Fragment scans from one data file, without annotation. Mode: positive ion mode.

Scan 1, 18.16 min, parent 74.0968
strong (>30%): 42.0343 44.0500 46.0663 74.0958
medium (5-30%): 46.0291 49.9891 56.9345 62.3610
weak (<5%): 41.9585

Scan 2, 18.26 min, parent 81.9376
strong (>30%): 41.0257 54.0340 56.9660
medium (5-30%): 56.9943

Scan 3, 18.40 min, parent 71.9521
strong (>30%): 44.0501 71.9522
medium (5-30%): 42.0341 53.0385 55.9346 55.9575 57.0570
weak (<5%): 55.0548 56.8665

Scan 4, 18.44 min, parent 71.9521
strong (>30%): 44.0502 71.9523
medium (5-30%): 55.0546 55.9347 55.9571 56.0495
weak (<5%): 42.0336

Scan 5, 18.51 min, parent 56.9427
strong (>30%): 55.9347 56.9428
medium (5-30%): 56.0497 56.9646
weak (<5%): 57.0534

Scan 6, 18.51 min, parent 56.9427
strong (>30%): 55.9349
medium (5-30%): 56.0499 56.9425 56.9647

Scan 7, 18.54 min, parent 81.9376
strong (>30%): 40.9872 55.0167 55.0550 65.0373
medium (5-30%): 54.9473 65.9397

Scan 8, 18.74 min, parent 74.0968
strong (>30%): 46.0653 56.9353 74.0967
medium (5-30%): 41.9579 49.9890
weak (<5%): 57.9517 63.9471

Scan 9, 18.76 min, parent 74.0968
strong (>30%): 46.0663
medium (5-30%): 41.1338 44.0503 55.9340 56.9339 59.0373 74.0949
weak (<5%): 41.1135

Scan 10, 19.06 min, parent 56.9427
strong (>30%): 55.9348
medium (5-30%): 56.0498 56.9418 56.9653
weak (<5%): 57.0532

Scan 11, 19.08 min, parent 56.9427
strong (>30%): 55.9348
medium (5-30%): 56.0496 56.9425
weak (<5%): 56.9651 57.0522

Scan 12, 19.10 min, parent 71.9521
strong (>30%): 44.0503 71.9521
medium (5-30%): 42.0336 55.9343 55.9566 56.0495 57.0579
weak (<5%): 55.0536 70.0658

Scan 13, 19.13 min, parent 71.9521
strong (>30%): 44.0503 71.9513
medium (5-30%): 43.0178 55.0547 55.9341 55.9564 56.0497
weak (<5%): 44.1604 56.9658 57.0574

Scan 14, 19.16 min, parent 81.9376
strong (>30%): 41.0395 55.9338 67.9521 81.9364

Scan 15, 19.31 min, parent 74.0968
strong (>30%): 46.0655 56.9357 74.0965
medium (5-30%): 41.9580 49.9873 50.1292 50.2299
weak (<5%): 46.2883

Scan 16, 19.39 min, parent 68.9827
strong (>30%): 49.0815
medium (5-30%): 41.0387

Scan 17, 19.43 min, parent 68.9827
strong (>30%): 51.0939

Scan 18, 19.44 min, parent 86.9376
strong (>30%): 42.9665 69.9342 70.9425
medium (5-30%): 41.0398 43.0186 43.0551 43.0645 44.9905 59.0669 70.0359

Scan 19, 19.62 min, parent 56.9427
strong (>30%): 55.9348
medium (5-30%): 56.0500 56.9424 56.9647

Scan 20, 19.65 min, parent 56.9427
strong (>30%): 56.9424
weak (<5%): 41.0389

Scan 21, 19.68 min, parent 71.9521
strong (>30%): 44.0501 71.9515
medium (5-30%): 55.0550 55.9349 55.9588 56.0489
weak (<5%): 40.9701

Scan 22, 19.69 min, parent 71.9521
strong (>30%): 44.0501 71.9523
medium (5-30%): 42.0337 43.9526 55.0537 55.9351 55.9565 57.0575 70.0656

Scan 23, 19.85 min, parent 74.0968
strong (>30%): 44.0505 46.0667 56.9343 74.0963
medium (5-30%): 41.9573 45.0549 46.5099 49.9883 55.9365
weak (<5%): 50.1366

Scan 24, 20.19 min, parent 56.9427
strong (>30%): 55.9348
medium (5-30%): 56.0495 56.9426 56.9650
weak (<5%): 56.0875 57.0516

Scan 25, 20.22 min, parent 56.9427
strong (>30%): 56.9425
weak (<5%): 54.0336

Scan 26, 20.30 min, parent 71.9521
strong (>30%): 44.0502 71.9517
medium (5-30%): 42.0343 55.0547 55.9344 55.9578 57.0575

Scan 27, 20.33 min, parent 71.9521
strong (>30%): 44.0499 71.9525
medium (5-30%): 55.0565 55.9356 57.0588
weak (<5%): 42.0331 43.9517

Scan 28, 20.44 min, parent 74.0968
strong (>30%): 44.0499 46.0660 49.9883 56.9348 74.0962
medium (5-30%): 42.0331 46.2955 56.9078
weak (<5%): 44.0796 46.3854

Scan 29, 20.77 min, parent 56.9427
strong (>30%): 55.9349
medium (5-30%): 56.0500 56.9425 56.9647
weak (<5%): 56.0783

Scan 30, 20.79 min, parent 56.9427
strong (>30%): 55.9348
medium (5-30%): 56.0499 56.9427 56.9651

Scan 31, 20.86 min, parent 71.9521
strong (>30%): 44.0500 71.9517
medium (5-30%): 41.0380 42.0355 55.9346 55.9562 56.0498 57.0572

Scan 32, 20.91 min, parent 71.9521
strong (>30%): 44.0501 71.9519
medium (5-30%): 42.0380 55.0553 55.9342

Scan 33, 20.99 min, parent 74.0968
strong (>30%): 46.0661 74.0959
medium (5-30%): 44.0499 49.9866 56.9350

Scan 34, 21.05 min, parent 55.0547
strong (>30%): 53.9393 54.9376 54.9458
weak (<5%): 53.9721 54.1535

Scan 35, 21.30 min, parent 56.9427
strong (>30%): 55.9348
medium (5-30%): 56.0493 56.9426 56.9650
weak (<5%): 57.0525

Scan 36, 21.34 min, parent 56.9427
strong (>30%): 56.9426
medium (5-30%): 41.0270

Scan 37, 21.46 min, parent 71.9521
strong (>30%): 44.0499 71.9520
medium (5-30%): 42.0336 55.0549 55.9342 55.9573 57.0583

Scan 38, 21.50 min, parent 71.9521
strong (>30%): 44.0501 71.9524
medium (5-30%): 42.0350 55.9350 55.9574 56.0492

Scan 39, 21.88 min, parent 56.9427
strong (>30%): 55.9348
medium (5-30%): 56.0505 56.9426 56.9652
weak (<5%): 57.0345 57.0529

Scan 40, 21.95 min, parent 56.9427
strong (>30%): 56.9421
weak (<5%): 42.0347

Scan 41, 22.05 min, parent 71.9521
strong (>30%): 44.0506 71.9518
medium (5-30%): 42.0338 55.0196 55.9571 57.0570 64.3933
weak (<5%): 40.1281 48.4819 55.9349

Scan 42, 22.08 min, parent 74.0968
strong (>30%): 46.0653 56.9351 74.0965
medium (5-30%): 41.9595 44.0473 49.9871

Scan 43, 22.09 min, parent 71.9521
strong (>30%): 44.0502 71.9521
medium (5-30%): 42.0352 55.0544 55.9345 55.9566 57.0581
weak (<5%): 44.1007

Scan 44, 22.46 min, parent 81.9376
strong (>30%): 40.9873 78.0421
weak (<5%): 41.0133

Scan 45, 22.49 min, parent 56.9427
strong (>30%): 55.9348
medium (5-30%): 56.0500 56.9421
weak (<5%): 56.9649 57.0452

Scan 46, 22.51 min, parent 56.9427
strong (>30%): 56.9425
weak (<5%): 41.0246

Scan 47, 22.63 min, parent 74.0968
strong (>30%): 46.0659
medium (5-30%): 44.0504 45.0582 49.9867 55.9341 56.9339 74.0954
weak (<5%): 41.9562 46.2584

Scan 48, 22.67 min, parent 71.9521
strong (>30%): 44.0498 71.9521
medium (5-30%): 40.9713 55.0180 55.9344 55.9576
weak (<5%): 57.0553

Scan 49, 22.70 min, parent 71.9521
strong (>30%): 44.0502 71.9519
medium (5-30%): 42.0340 55.9350 55.9565 57.0579
weak (<5%): 44.0137 55.0544

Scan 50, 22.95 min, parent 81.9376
strong (>30%): 53.0394
medium (5-30%): 53.0613 55.9343

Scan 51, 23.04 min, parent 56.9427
strong (>30%): 56.9424
weak (<5%): 40.0175 40.0270

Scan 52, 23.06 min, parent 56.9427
strong (>30%): 55.9347 56.9424
medium (5-30%): 56.0498 56.9648
weak (<5%): 57.0552

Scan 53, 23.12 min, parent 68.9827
strong (>30%): 42.0347 49.0818 65.9655
medium (5-30%): 41.0028

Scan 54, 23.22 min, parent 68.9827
strong (>30%): 40.4936 42.0336

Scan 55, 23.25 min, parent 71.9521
strong (>30%): 44.0501 71.9523
medium (5-30%): 55.0540 55.9343 55.9560 57.0558 70.0643
weak (<5%): 40.2944 42.0327 56.0483

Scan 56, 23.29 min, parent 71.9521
strong (>30%): 44.0498 71.9520
medium (5-30%): 55.9351 55.9587 57.0568
weak (<5%): 40.0678 40.3029 44.9918 56.0491

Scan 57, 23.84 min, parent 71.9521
strong (>30%): 44.0501 71.9521
medium (5-30%): 42.0332 53.9377 55.0553 55.9347 55.9567 56.0505 57.0585

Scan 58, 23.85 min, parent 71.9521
strong (>30%): 44.0501 71.9521
medium (5-30%): 55.0538 55.9351 55.9575 57.0564
weak (<5%): 43.9531 44.0124 53.0375 56.0486

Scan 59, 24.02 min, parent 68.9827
strong (>30%): 42.0343
medium (5-30%): 41.0383 65.9657

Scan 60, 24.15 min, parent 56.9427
strong (>30%): 56.9426
medium (5-30%): 42.0349

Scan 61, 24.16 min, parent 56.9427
strong (>30%): 55.9348
medium (5-30%): 56.0503 56.9425 56.9653
weak (<5%): 57.0456

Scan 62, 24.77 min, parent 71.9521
strong (>30%): 44.0504 71.9524
medium (5-30%): 42.0340 55.0572 55.9343 55.9581
weak (<5%): 57.0579

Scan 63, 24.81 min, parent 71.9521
strong (>30%): 44.0501 71.9519
medium (5-30%): 42.0346 55.9330 55.9577 56.0494

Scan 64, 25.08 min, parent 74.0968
strong (>30%): 46.0657
medium (5-30%): 42.0356 44.0494 56.9350 74.0964
weak (<5%): 46.0287

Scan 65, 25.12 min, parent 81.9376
strong (>30%): 41.0385 55.9345 81.9375
medium (5-30%): 53.0373 78.0407 79.9425

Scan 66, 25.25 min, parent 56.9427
strong (>30%): 56.9427
weak (<5%): 41.0385

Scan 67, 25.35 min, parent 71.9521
strong (>30%): 44.0501 71.9519
medium (5-30%): 55.9344 55.9560 56.0503 57.0565
weak (<5%): 42.0350 55.0550 70.0653

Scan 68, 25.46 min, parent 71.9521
strong (>30%): 44.0502 71.9516
medium (5-30%): 43.9526 55.0537 56.0490
weak (<5%): 55.9320 55.9564

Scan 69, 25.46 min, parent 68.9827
strong (>30%): 52.9410

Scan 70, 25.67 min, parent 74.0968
strong (>30%): 44.0497 45.0581 46.0275 46.0651 56.9349 74.0963
medium (5-30%): 41.0380
weak (<5%): 45.0830

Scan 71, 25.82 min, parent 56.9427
strong (>30%): 55.9349
medium (5-30%): 56.0496 56.9423 56.9647
weak (<5%): 57.0530

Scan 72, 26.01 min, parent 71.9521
strong (>30%): 44.0500 71.9520
medium (5-30%): 55.0535 55.9346 55.9573
weak (<5%): 42.0355 57.0554 70.0674

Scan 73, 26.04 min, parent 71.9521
strong (>30%): 44.0502 71.9517
medium (5-30%): 42.0348 43.9520 55.9350 55.9577 56.0494
weak (<5%): 53.0403

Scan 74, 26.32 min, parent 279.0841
strong (>30%): 51.9406 55.0189 105.0710 132.9040 147.9950 149.0244 163.0731 250.8358 261.0675 279.0826

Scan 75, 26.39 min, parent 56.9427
strong (>30%): 56.9422
weak (<5%): 41.0266

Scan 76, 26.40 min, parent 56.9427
strong (>30%): 55.9347 56.9426
medium (5-30%): 56.0498 56.9650
weak (<5%): 55.9802 57.0514

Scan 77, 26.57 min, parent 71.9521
strong (>30%): 44.0503 71.9520
medium (5-30%): 42.0339 43.9524 53.9404 55.9339 55.9577 57.0585 58.0667 70.0666

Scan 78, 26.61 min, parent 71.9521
strong (>30%): 44.0505 71.9519
medium (5-30%): 42.0343 44.9803 53.0374 55.9345 55.9574
weak (<5%): 55.0530 56.0494

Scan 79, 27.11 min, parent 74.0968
strong (>30%): 46.0650 49.9881 74.0968
medium (5-30%): 43.0378 44.0505 54.9392 55.9340 56.9349 58.0290
weak (<5%): 41.9585

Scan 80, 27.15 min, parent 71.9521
strong (>30%): 44.0499 71.9519
medium (5-30%): 55.9346 57.0564
weak (<5%): 55.0547 55.9584

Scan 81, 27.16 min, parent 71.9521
strong (>30%): 44.0500 71.9526
medium (5-30%): 42.0341 55.9348 55.9574 57.0569
weak (<5%): 70.0645

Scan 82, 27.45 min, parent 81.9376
strong (>30%): 78.9433
weak (<5%): 78.9775

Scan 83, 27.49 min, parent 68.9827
strong (>30%): 40.4943 41.0389 53.9394
medium (5-30%): 52.9399

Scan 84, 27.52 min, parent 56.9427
strong (>30%): 55.9348
medium (5-30%): 56.0499 56.9425
weak (<5%): 56.9647

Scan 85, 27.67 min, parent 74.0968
strong (>30%): 44.0507 46.0661 56.9354 74.0966
medium (5-30%): 71.9391
weak (<5%): 46.1891

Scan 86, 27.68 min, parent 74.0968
strong (>30%): 46.0656 56.9355 74.0964
medium (5-30%): 41.0275 44.0126 44.0501 44.9918 55.9445
weak (<5%): 49.9889

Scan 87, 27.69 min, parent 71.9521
strong (>30%): 44.0502 71.9518
medium (5-30%): 42.0340 43.0174 43.9528 55.0547 55.9341 55.9577
weak (<5%): 56.0488 57.0558

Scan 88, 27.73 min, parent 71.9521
strong (>30%): 44.0502 71.9519
medium (5-30%): 42.0337 55.9576 57.0568
weak (<5%): 44.2664 55.9349

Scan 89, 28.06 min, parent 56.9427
strong (>30%): 56.9427
weak (<5%): 41.0378

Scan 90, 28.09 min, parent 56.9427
strong (>30%): 55.9347 56.9427
medium (5-30%): 56.0496 56.9650

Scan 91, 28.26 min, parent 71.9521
strong (>30%): 44.0502 71.9527
medium (5-30%): 41.0392 42.9832 44.9918 53.0383 55.9337 55.9584 56.0502 57.0572

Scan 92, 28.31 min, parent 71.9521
strong (>30%): 44.0502 71.9520
medium (5-30%): 42.0338 53.0388 55.0549 55.9345 55.9573 57.0550

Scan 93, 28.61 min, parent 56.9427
strong (>30%): 56.9429
weak (<5%): 40.0178

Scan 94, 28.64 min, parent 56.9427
strong (>30%): 56.9422
weak (<5%): 42.0330

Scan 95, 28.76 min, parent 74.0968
strong (>30%): 46.0652
medium (5-30%): 44.0505 56.9353 74.0965
weak (<5%): 44.3916 45.0561 49.9888

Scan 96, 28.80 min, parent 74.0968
strong (>30%): 44.0502 46.0657 56.9351 57.9343 74.0963
medium (5-30%): 43.0193 46.0286 49.9869 65.9655
weak (<5%): 42.0103

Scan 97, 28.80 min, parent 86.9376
strong (>30%): 53.9390 69.9336 70.9423
medium (5-30%): 40.9695 41.0400 42.0410 43.0183 44.0488 44.9912
weak (<5%): 56.9426

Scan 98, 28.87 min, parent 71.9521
strong (>30%): 44.0503 71.9521
medium (5-30%): 41.0402 42.0333 55.9349 55.9553 57.0586
weak (<5%): 40.0525

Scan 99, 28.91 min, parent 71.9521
strong (>30%): 44.0502 71.9521
medium (5-30%): 42.0344 55.9580 56.0490 57.0575
weak (<5%): 43.0418 44.0134 55.9352

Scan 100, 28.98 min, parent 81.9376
strong (>30%): 41.0387
medium (5-30%): 53.9398
weak (<5%): 41.0607

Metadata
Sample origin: Homo sapiens
Acquired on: 6545 Q-TOF LC/MS
Dose: 05 uL injection
Project: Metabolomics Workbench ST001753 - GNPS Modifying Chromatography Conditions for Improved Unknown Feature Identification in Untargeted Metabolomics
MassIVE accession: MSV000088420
